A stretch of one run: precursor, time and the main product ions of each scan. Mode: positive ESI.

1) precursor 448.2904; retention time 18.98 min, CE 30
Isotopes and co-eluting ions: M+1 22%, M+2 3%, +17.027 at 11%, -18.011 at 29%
m/z (Th):
59.0600, 88.1120, 138.3581, 186.4277, 270.5452, 295.6501
RA:
78, 999, 86, 88, 94, 87

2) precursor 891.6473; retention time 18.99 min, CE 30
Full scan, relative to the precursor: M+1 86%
m/z (Th):
184.0737, 408.8394, 589.4254, 891.6453
RA:
262, 124, 270, 999

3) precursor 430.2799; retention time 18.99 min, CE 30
m/z (Th):
53.2042, 70.2803, 88.1116, 102.1277, 115.5918, 119.5278, 123.0873
RA:
195, 198, 999, 245, 189, 198, 244

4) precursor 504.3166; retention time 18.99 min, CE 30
m/z (Th):
74.0963, 88.1119, 102.1274, 498.0616
RA:
322, 999, 363, 300

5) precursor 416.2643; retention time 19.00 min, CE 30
m/z (Th):
74.0962, 88.1120, 102.1276, 238.0136
RA:
321, 999, 269, 194

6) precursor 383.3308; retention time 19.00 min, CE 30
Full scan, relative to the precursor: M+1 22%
m/z (Th):
60.9625, 88.1119, 102.1278, 129.9878, 383.3321
RA:
169, 383, 167, 183, 999

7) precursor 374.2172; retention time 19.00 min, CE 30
m/z (Th):
74.0965, 88.1117, 94.4586, 116.2075, 168.2654, 278.3442
RA:
752, 999, 430, 450, 482, 413

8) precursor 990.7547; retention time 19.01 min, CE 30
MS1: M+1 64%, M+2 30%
m/z (Th):
160.9699, 189.7245, 660.2603
RA:
936, 759, 999

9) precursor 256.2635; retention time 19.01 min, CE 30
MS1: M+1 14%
m/z (Th):
50.9996, 51.9222, 194.0096, 256.2632
RA:
88, 95, 152, 999

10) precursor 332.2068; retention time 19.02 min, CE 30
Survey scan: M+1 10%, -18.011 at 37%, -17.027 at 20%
m/z (Th):
60.0809, 88.1120, 169.0857, 314.9261
RA:
479, 999, 579, 512

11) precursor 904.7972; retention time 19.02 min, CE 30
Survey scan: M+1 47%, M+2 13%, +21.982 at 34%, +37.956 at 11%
m/z (Th):
98.1249, 184.0732, 219.8777, 293.2108, 476.4781, 657.3204
RA:
575, 611, 620, 999, 579, 643

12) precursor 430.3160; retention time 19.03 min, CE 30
m/z (Th):
78.0870, 88.1123, 102.1276, 174.9998
RA:
173, 999, 417, 167

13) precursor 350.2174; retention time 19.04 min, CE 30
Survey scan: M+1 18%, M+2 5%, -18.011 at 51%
m/z (Th):
88.1124, 102.2036, 114.5323, 126.2263, 141.2413, 222.8601, 322.3124
RA:
846, 936, 806, 999, 955, 820, 789

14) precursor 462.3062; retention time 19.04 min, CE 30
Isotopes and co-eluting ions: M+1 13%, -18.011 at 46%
m/z (Th):
54.7074, 67.3094, 85.0711, 88.1118, 102.1279
RA:
171, 191, 165, 999, 504

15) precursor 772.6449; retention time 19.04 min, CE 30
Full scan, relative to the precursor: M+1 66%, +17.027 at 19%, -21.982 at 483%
m/z (Th):
81.0700, 88.1117, 121.1010, 133.1020, 184.0737, 296.1568, 507.4391, 515.4036
RA:
329, 340, 482, 308, 999, 271, 296, 292

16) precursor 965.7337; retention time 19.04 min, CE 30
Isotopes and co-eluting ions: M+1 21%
m/z (Th):
212.1969, 306.7798, 328.4048, 361.2716, 695.5444
RA:
933, 999, 962, 956, 941

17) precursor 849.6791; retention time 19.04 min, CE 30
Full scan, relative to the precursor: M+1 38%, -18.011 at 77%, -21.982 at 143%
m/z (Th):
95.0857, 121.1014, 184.0729, 253.1076
RA:
993, 670, 999, 842

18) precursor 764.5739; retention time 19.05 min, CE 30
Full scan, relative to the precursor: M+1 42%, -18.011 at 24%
m/z (Th):
88.1117, 102.1274, 184.0729, 265.1788
RA:
70, 999, 46, 39

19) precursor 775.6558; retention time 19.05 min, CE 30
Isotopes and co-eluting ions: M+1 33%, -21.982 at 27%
m/z (Th):
142.0123, 180.2015, 184.0742, 280.8756, 436.1958
RA:
322, 299, 999, 364, 364

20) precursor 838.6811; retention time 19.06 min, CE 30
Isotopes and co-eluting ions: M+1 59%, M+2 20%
m/z (Th):
95.0854, 112.0350, 146.9771, 184.0746
RA:
750, 681, 637, 999

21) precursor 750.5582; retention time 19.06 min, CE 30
m/z (Th):
88.1119, 122.9540, 125.9911, 233.1769, 265.8271, 530.8788
RA:
999, 26, 29, 25, 25, 30

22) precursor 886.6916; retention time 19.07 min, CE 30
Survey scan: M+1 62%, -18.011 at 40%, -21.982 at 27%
m/z (Th):
93.0703, 107.0850, 109.1012, 119.0857, 121.1015, 131.0852, 135.1169, 145.1010, 184.0733, 201.1646, 283.2272, 567.4437, 622.6981, 885.1908
RA:
688, 631, 938, 815, 450, 478, 684, 609, 999, 626, 493, 639, 448, 460

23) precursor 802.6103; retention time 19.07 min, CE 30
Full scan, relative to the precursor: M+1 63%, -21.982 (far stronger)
m/z (Th):
184.0735, 242.8680, 509.0417, 802.6130
RA:
712, 212, 245, 999

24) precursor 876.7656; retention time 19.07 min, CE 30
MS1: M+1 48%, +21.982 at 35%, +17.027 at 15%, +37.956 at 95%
m/z (Th):
184.0737, 567.6688, 573.4750, 689.7406, 792.7041, 829.2234
RA:
999, 474, 497, 448, 528, 481

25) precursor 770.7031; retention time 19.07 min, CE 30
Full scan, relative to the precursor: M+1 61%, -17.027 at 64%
m/z (Th):
88.1122, 113.0599, 173.0801, 178.8494, 184.0735, 698.8273
RA:
999, 989, 534, 360, 819, 439

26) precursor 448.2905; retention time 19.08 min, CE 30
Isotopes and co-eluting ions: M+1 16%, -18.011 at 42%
m/z (Th):
59.0603, 59.1048, 88.1119, 130.5345
RA:
111, 111, 999, 99

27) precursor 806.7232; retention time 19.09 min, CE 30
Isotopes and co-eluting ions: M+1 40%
m/z (Th):
88.1118, 102.1280, 115.1103, 139.1582, 184.0736, 435.2095, 717.5167
RA:
405, 829, 283, 325, 999, 309, 336

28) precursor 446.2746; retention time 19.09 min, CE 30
m/z (Th):
55.1544, 62.1089, 78.0093, 88.1118, 90.3372, 102.1278, 127.7922, 145.1964, 186.4460
RA:
137, 132, 111, 999, 107, 349, 113, 110, 120

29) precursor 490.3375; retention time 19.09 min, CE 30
m/z (Th):
59.0603, 88.0818, 88.1120, 178.2115
RA:
380, 112, 999, 116

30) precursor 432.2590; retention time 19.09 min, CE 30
m/z (Th):
59.0819, 74.0965, 88.1120, 355.2828
RA:
101, 172, 999, 102

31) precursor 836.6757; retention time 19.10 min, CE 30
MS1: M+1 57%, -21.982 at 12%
m/z (Th):
89.8623, 95.0858, 97.1007, 161.1324, 184.0733, 442.1600, 517.4277
RA:
380, 649, 373, 425, 446, 391, 999

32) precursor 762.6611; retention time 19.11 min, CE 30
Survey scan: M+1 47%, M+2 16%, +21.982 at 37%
m/z (Th):
174.9894, 184.0740, 530.0618, 545.9730
RA:
942, 999, 938, 854

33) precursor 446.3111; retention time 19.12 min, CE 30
m/z (Th):
52.9214, 59.0605, 88.1116, 102.1275
RA:
120, 237, 999, 335

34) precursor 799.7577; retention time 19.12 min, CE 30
m/z (Th):
95.0856, 109.1012, 117.8653, 119.0855, 121.1011, 135.1171, 136.1196, 161.1328, 184.0737, 381.9276, 387.7961, 505.4265, 506.4279, 542.4250, 551.4716, 556.4411, 637.7476, 792.8619
RA:
587, 501, 272, 527, 648, 488, 294, 371, 999, 273, 354, 316, 534, 620, 380, 338, 297, 262

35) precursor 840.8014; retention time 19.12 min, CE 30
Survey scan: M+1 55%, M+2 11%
m/z (Th):
88.1118, 97.0570, 184.0732, 198.1488, 338.6628, 470.2378
RA:
999, 151, 159, 142, 134, 153

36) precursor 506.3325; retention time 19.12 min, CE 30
m/z (Th):
53.7911, 84.5501, 88.1118, 384.0288
RA:
124, 140, 999, 153

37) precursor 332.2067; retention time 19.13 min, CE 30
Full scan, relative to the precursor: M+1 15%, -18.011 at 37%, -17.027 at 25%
m/z (Th):
51.0089, 66.2533, 88.1118, 148.2692, 206.4921
RA:
668, 618, 999, 568, 570

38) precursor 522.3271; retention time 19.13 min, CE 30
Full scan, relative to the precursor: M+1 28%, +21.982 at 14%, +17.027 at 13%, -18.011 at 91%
m/z (Th):
88.1120, 93.0272, 102.1275, 391.0720
RA:
999, 209, 447, 286

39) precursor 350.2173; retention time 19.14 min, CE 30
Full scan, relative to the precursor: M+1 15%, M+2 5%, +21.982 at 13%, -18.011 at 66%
m/z (Th):
51.9519, 53.0815, 53.9741, 59.9563, 60.0264, 70.9959, 73.1019, 74.0894, 84.0815, 88.0417, 101.0591, 119.0413, 149.9881, 163.9838, 175.1521, 178.9921, 183.7919, 191.9566, 192.1208, 195.1253, 205.8768, 247.1223, 287.2797, 292.8648, 297.9888, 301.2575, 305.9433, 335.3051
RA:
801, 734, 724, 853, 824, 759, 787, 801, 726, 852, 853, 972, 779, 825, 855, 809, 801, 727, 746, 872, 738, 999, 918, 770, 818, 893, 791, 816

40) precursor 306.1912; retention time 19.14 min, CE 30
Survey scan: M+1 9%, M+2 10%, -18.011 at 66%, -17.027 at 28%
m/z (Th):
50.1504, 56.0894, 107.7984, 108.1867, 125.1111, 167.0859, 210.7255, 239.6689, 276.4630
RA:
887, 893, 791, 999, 686, 853, 890, 952, 850

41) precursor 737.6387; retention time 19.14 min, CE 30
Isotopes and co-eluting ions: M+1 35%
m/z (Th):
88.1119, 462.5360, 499.2198
RA:
999, 142, 141

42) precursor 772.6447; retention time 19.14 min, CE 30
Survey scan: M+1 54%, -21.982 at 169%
m/z (Th):
81.0698, 121.1009, 184.0742, 226.9306, 419.5149, 474.9339, 496.7025, 504.5466, 505.4250, 714.2280
RA:
331, 320, 798, 300, 269, 280, 277, 299, 999, 357

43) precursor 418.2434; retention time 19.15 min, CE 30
m/z (Th):
74.0964, 87.0441, 88.1121, 102.1276, 129.8393, 241.7271
RA:
382, 296, 999, 489, 279, 299

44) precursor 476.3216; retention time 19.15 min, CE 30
m/z (Th):
59.0601, 71.9915, 72.0156, 74.0964, 88.1120, 102.1275
RA:
493, 329, 284, 395, 999, 531

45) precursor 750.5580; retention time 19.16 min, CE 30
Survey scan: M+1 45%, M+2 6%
m/z (Th):
88.1120, 95.0857, 215.8425, 252.7421, 257.2224, 271.1825, 630.5655, 647.6157
RA:
999, 31, 29, 31, 26, 28, 26, 27

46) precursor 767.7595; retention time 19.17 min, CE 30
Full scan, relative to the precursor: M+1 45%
m/z (Th):
88.1119, 108.8265, 113.0598, 140.2506, 677.2973
RA:
999, 58, 63, 56, 63

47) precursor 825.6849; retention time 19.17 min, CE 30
m/z (Th):
177.6138, 184.0738, 401.1590, 505.4859
RA:
340, 999, 425, 397

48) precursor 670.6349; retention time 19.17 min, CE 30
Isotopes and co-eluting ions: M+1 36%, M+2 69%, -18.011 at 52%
m/z (Th):
84.5275, 95.5818, 183.8868, 194.9465, 600.0856
RA:
999, 905, 797, 860, 925

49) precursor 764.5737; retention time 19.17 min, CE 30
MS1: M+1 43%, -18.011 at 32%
m/z (Th):
102.1274, 152.0194, 165.8389, 174.8775, 346.8961, 380.2358, 445.5145
RA:
999, 51, 43, 48, 47, 52, 49

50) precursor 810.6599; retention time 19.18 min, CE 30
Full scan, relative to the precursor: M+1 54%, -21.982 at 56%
m/z (Th):
91.0544, 93.0700, 95.0856, 97.1015, 119.0850, 121.1015, 131.0860, 135.1170, 135.8397, 184.0730, 297.2439, 310.9309, 491.4028, 510.2604, 581.4661
RA:
367, 508, 537, 393, 353, 788, 474, 598, 316, 877, 999, 333, 486, 308, 453

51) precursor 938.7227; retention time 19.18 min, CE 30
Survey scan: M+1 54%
m/z (Th):
107.0860, 117.0697, 119.0854, 121.1013, 131.0859, 133.1009, 145.1013, 156.0287, 159.1172, 161.1335, 184.0737, 201.1633, 335.2599, 429.9807, 586.5452, 619.4713, 811.0405, 836.2731
RA:
600, 465, 518, 556, 854, 999, 698, 385, 508, 479, 543, 881, 484, 413, 400, 541, 399, 469

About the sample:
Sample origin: Caenorhabditis elegans
MS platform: Thermo Orbitrap ID-X Tribrid
Study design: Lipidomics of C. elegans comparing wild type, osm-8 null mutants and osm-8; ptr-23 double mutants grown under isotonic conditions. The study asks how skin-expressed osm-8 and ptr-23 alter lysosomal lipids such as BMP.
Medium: NGM plates with OP50, 51 mM NaCl
Time: day 1 adult
Material: whole worms (day 1 adults)
Method: positive mode lipidomics, C18
Genotype: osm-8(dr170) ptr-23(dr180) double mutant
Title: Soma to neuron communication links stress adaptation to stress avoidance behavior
